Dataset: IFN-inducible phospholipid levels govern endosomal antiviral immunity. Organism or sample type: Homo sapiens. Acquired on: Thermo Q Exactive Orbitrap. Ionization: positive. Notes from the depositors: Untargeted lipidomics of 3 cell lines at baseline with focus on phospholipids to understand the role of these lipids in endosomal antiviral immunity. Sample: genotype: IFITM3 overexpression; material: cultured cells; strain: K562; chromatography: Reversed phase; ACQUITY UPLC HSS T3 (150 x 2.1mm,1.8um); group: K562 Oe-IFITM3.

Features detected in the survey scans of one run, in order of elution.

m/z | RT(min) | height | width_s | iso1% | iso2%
262.1502 | 9.00 | 1.3e4 | 99 | - | -
235.2223 | 9.00 | 7.3e3 | 7 | - | -
186.0796 | 9.01 | 8.8e3 | 72 | - | -
299.2583 | 9.01 | 8.4e3 | 12 | - | -
887.5641 | 9.03 | 6.6e4 | 5 | 52 | -
931.5283 | 9.03 | 4.8e4 | 5 | 46 | -
132.1343 | 9.03 | 2.1e4 | 19 | - | -
863.5645 | 9.03 | 1.8e4 | 8 | 52 | -
473.2652 | 9.03 | 1.3e4 | 70 | - | -
907.5284 | 9.03 | 1.2e4 | 6 | - | -
341.3051 | 9.03 | 1.0e4 | 9 | - | -
174.1491 | 9.03 | 9.2e3 | 9 | - | -
270.2428 | 9.03 | 7.0e3 | 6 | - | -
675.5436 | 9.04 | 7.5e4 | 5 | 38 | -
880.5910 | 9.04 | 5.3e4 | 8 | 48 | -
603.5347 | 9.04 | 4.8e4 | 7 | 44 | -
885.5464 | 9.04 | 3.4e4 | 8 | 55 | -
930.6069 | 9.04 | 3.0e4 | 5 | - | -
697.5257 | 9.04 | 1.8e4 | 4 | - | -
935.5629 | 9.04 | 1.6e4 | 4 | - | -
183.1940 | 9.04 | 1.1e4 | 21 | - | -
710.9607 | 9.04 | 9.4e3 | 18 | - | -
249.2672 | 9.06 | 1.6e4 | 21 | - | -
160.0066 | 9.06 | 9.9e3 | 12 | - | -
237.1850 | 9.06 | 8.9e3 | 11 | - | -
280.9545 | 9.07 | 2.6e4 | 141 | - | -
644.5107 | 9.07 | 1.1e4 | 11 | - | -
455.3133 | 9.09 | 3.0e4 | 12 | 45 | -
491.3849 | 9.09 | 2.8e4 | 9 | 44 | -
206.9698 | 9.09 | 9.7e3 | 34 | - | -
257.2671 | 9.09 | 8.1e3 | 11 | - | -
801.5522 | 9.10 | 4.7e4 | 4 | - | -
842.5787 | 9.10 | 3.8e4 | 4 | 59 | -
197.2108 | 9.10 | 1.1e4 | 19 | - | -
279.1230 | 9.10 | 9.1e3 | 12 | - | -
492.4048 | 9.10 | 8.9e3 | 7 | - | -
455.3477 | 9.10 | 8.3e3 | 7 | - | -
455.4099 | 9.12 | 1.4e4 | 4 | - | -
241.0111 | 9.12 | 1.1e4 | 58 | - | -
262.9252 | 9.12 | 8.9e3 | 14 | - | -
183.1790 | 9.12 | 8.3e3 | 5 | - | -
225.9977 | 9.12 | 7.8e3 | 8 | - | -
701.5593 | 9.13 | 7.8e4 | 6 | 46 | -
155.1483 | 9.13 | 4.4e4 | 22 | - | -
723.5398 | 9.13 | 1.9e4 | 5 | - | -
220.0336 | 9.13 | 1.9e4 | 126 | - | -
127.1182 | 9.13 | 1.8e4 | 63 | - | -
197.1939 | 9.13 | 9.9e3 | 16 | - | -
201.0993 | 9.13 | 8.7e3 | 6 | - | -
477.3919 | 9.13 | 8.4e3 | 5 | - | -
162.9071 | 9.13 | 7.8e3 | 9 | - | -
906.6067 | 9.15 | 7.3e4 | 5 | 54 | -
629.5505 | 9.15 | 4.3e4 | 7 | 50 | -
911.5619 | 9.15 | 4.3e4 | 5 | 54 | -
889.5795 | 9.15 | 2.1e4 | 5 | - | -
933.5440 | 9.15 | 1.6e4 | 4 | - | -
474.4156 | 9.16 | 1.6e4 | 4 | - | -
257.2112 | 9.16 | 1.3e4 | 5 | - | -
483.4407 | 9.16 | 1.3e4 | 5 | - | -
153.1024 | 9.16 | 8.4e3 | 28 | - | -
463.3760 | 9.18 | 4.3e4 | 7 | 33 | -
479.3710 | 9.18 | 3.7e4 | 7 | 34 | -
441.3940 | 9.18 | 3.3e4 | 9 | 32 | -
439.3783 | 9.18 | 2.4e4 | 4 | - | -
458.4206 | 9.18 | 1.3e4 | 7 | - | -
184.0030 | 9.18 | 1.2e4 | 65 | - | -
204.0526 | 9.18 | 1.0e4 | 11 | - | -
386.3989 | 9.18 | 9.2e3 | 6 | - | -
371.1629 | 9.18 | 8.4e3 | 10 | - | -
159.0329 | 9.19 | 4.2e4 | 141 | - | -
127.1191 | 9.19 | 1.4e4 | 7 | - | -
312.3260 | 9.19 | 9.4e3 | 7 | - | -
143.1180 | 9.19 | 9.4e3 | 25 | - | -
242.2843 | 9.19 | 7.6e3 | 7 | - | -
202.0925 | 9.21 | 4.3e4 | 125 | - | -
198.0803 | 9.21 | 4.2e4 | 131 | - | -
175.0643 | 9.21 | 2.6e4 | 118 | - | -
177.0800 | 9.21 | 2.6e4 | 128 | - | -
314.2845 | 9.21 | 1.8e4 | 4 | - | -
788.5438 | 9.21 | 1.7e4 | 22 | - | -
156.0332 | 9.21 | 1.6e4 | 94 | - | -
174.9569 | 9.21 | 8.1e3 | 14 | - | -
219.0542 | 9.21 | 1.5e4 | 100 | - | -
839.5627 | 9.21 | 1.2e4 | 9 | - | -
219.0654 | 9.24 | 6.4e4 | 147 | - | -
217.0500 | 9.24 | 9.9e3 | 28 | - | -
231.0753 | 9.24 | 8.1e3 | 19 | - | -
141.9834 | 9.24 | 8.5e4 | 158 | - | -
464.9527 | 9.24 | 4.6e4 | 181 | - | -
270.9568 | 9.24 | 3.3e4 | 162 | - | -
562.9295 | 9.24 | 2.9e4 | 123 | - | -
204.9541 | 9.24 | 2.2e4 | 88 | - | -
809.5730 | 9.24 | 1.8e4 | 12 | - | -
140.0383 | 9.24 | 1.4e4 | 95 | - | -
286.9705 | 9.24 | 1.4e4 | 58 | - | -
270.0020 | 9.24 | 1.2e4 | 37 | - | -
466.9108 | 9.24 | 1.2e4 | 117 | - | -
235.1220 | 9.24 | 1.1e4 | 9 | - | -
199.9493 | 9.24 | 1.1e4 | 69 | - | -
186.1491 | 9.24 | 1.1e4 | 380 | - | -
496.9003 | 9.24 | 1.0e4 | 22 | - | -
597.0102 | 9.24 | 9.3e3 | 12 | - | -
503.3774 | 9.24 | 9.2e3 | 11 | - | -
239.1492 | 9.24 | 8.0e3 | 11 | - | -
155.1483 | 9.27 | 4.5e4 | 18 | - | -
340.3939 | 9.27 | 3.9e4 | 45 | - | -
838.5592 | 9.27 | 1.8e4 | 18 | - | -
469.4250 | 9.27 | 8.7e3 | 11 | - | -
887.5618 | 9.27 | 8.1e4 | 5 | 51 | -
865.5799 | 9.27 | 5.5e4 | 4 | 46 | -
711.5408 | 9.27 | 3.6e4 | 4 | 49 | -
909.5442 | 9.27 | 3.0e4 | 5 | - | -
183.1771 | 9.27 | 1.1e4 | 92 | - | -
253.2162 | 9.27 | 1.0e4 | 429 | - | -
326.3782 | 9.27 | 8.9e3 | 17 | - | -
289.9318 | 9.30 | 1.4e4 | 86 | - | -
183.1940 | 9.30 | 1.0e4 | 9 | - | -
219.0348 | 9.30 | 9.2e3 | 10 | - | -
658.5262 | 9.30 | 3.9e4 | 7 | 40 | -
663.4803 | 9.30 | 1.6e4 | 6 | - | -
730.5377 | 9.30 | 1.0e4 | 8 | - | -
335.8807 | 9.30 | 9.5e3 | 13 | - | -
341.3052 | 9.30 | 8.8e3 | 11 | - | -
237.1849 | 9.30 | 8.7e3 | 9 | - | -
219.1269 | 9.33 | 5.2e4 | 141 | - | -
548.4676 | 9.33 | 3.7e4 | 16 | 40 | -
139.0180 | 9.33 | 1.1e4 | 88 | - | -
341.3974 | 9.33 | 1.1e4 | 28 | - | -
198.1984 | 9.33 | 1.1e4 | 18 | - | -
395.3117 | 9.33 | 8.7e3 | 7 | - | -
170.1177 | 9.33 | 8.4e3 | 9 | - | -
534.4520 | 9.33 | 4.7e4 | 12 | 34 | -
141.1341 | 9.33 | 3.1e4 | 23 | - | -
164.1283 | 9.33 | 1.0e4 | 19 | - | -
424.3635 | 9.33 | 9.6e3 | 9 | - | -
452.3219 | 9.33 | 9.0e3 | 10 | - | -
808.5700 | 9.36 | 3.8e4 | 7 | - | -
249.2673 | 9.36 | 1.4e4 | 6 | - | -
197.1938 | 9.36 | 1.3e4 | 18 | - | -
155.1648 | 9.36 | 1.1e4 | 37 | - | -
136.0873 | 9.36 | 1.0e4 | 96 | - | -
485.3027 | 9.36 | 1.0e4 | 4 | - | -
141.1477 | 9.36 | 9.8e3 | 16 | - | -
371.1628 | 9.36 | 9.0e3 | 16 | - | -
152.1072 | 9.36 | 8.8e3 | 12 | - | -
200.0959 | 9.36 | 8.8e4 | 119 | - | -
427.3785 | 9.36 | 7.2e4 | 5 | 25 | -
632.5284 | 9.36 | 5.8e4 | 4 | - | -
553.3899 | 9.36 | 5.6e4 | 4 | - | -
618.5130 | 9.36 | 3.5e4 | 4 | - | -
263.0915 | 9.36 | 2.1e4 | 161 | - | -
532.9403 | 9.36 | 1.7e4 | 139 | - | -
357.1470 | 9.36 | 1.2e4 | 46 | - | -
185.2014 | 9.36 | 1.2e4 | 18 | - | -
165.9257 | 9.36 | 9.2e3 | 23 | - | -
204.0526 | 9.36 | 9.0e3 | 4 | - | -
234.0412 | 9.36 | 8.8e3 | 5 | - | -
780.5536 | 9.39 | 5.8e4 | 7 | 55 | -
485.4317 | 9.39 | 3.5e4 | 4 | 36 | -
449.3571 | 9.39 | 3.0e4 | 9 | - | -
444.4047 | 9.39 | 2.0e4 | 4 | - | -
802.5348 | 9.39 | 1.3e4 | 4 | - | -
183.1942 | 9.39 | 1.2e4 | 7 | - | -
1211.8167 | 9.39 | 3.8e4 | 4 | - | -
908.6219 | 9.39 | 2.6e4 | 9 | 56 | -
203.0878 | 9.39 | 2.5e4 | 107 | - | -
778.5345 | 9.39 | 1.7e4 | 5 | - | -
718.5372 | 9.39 | 1.1e4 | 7 | - | -
165.9654 | 9.39 | 9.9e3 | 14 | - | -
209.1538 | 9.39 | 8.7e3 | 22 | - | -
564.4294 | 9.42 | 8.7e4 | 4 | 37 | -
756.5537 | 9.42 | 7.4e4 | 7 | 51 | -
569.3847 | 9.42 | 4.7e4 | 4 | - | -
155.1480 | 9.42 | 4.3e4 | 14 | - | -
605.4559 | 9.42 | 3.4e4 | 4 | - | -
631.5659 | 9.42 | 2.7e4 | 8 | 39 | -
913.5772 | 9.42 | 2.0e4 | 9 | - | -
222.0651 | 9.42 | 1.2e4 | 59 | - | -
174.1279 | 9.42 | 1.0e4 | 16 | - | -
163.0755 | 9.42 | 9.5e3 | 13 | - | -
515.0079 | 9.42 | 2.6e4 | 126 | - | -
369.3516 | 9.42 | 2.0e4 | 4 | - | -
158.0121 | 9.42 | 1.9e4 | 16 | - | -
217.0500 | 9.42 | 1.2e4 | 29 | - | -
262.9252 | 9.42 | 9.0e3 | 7 | - | -
239.1491 | 9.42 | 7.5e3 | 8 | - | -
160.0066 | 9.44 | 9.1e3 | 29 | - | -
516.4263 | 9.45 | 7.2e4 | 5 | - | -
806.5690 | 9.45 | 3.6e4 | 12 | 66 | -
220.0278 | 9.45 | 3.1e4 | 139 | - | -
220.0937 | 9.45 | 1.9e4 | 119 | - | -
159.0080 | 9.45 | 1.4e4 | 76 | - | -
150.1279 | 9.45 | 1.0e4 | 7 | - | -
449.1488 | 9.45 | 9.5e3 | 12 | - | -
288.2535 | 9.45 | 7.9e3 | 6 | - | -
461.3625 | 9.47 | 5.1e4 | 11 | 26 | -
200.0345 | 9.47 | 4.4e4 | 129 | - | -
744.5544 | 9.47 | 1.7e4 | 9 | - | -
211.0125 | 9.47 | 8.8e3 | 12 | - | -
219.0346 | 9.47 | 8.8e3 | 6 | - | -
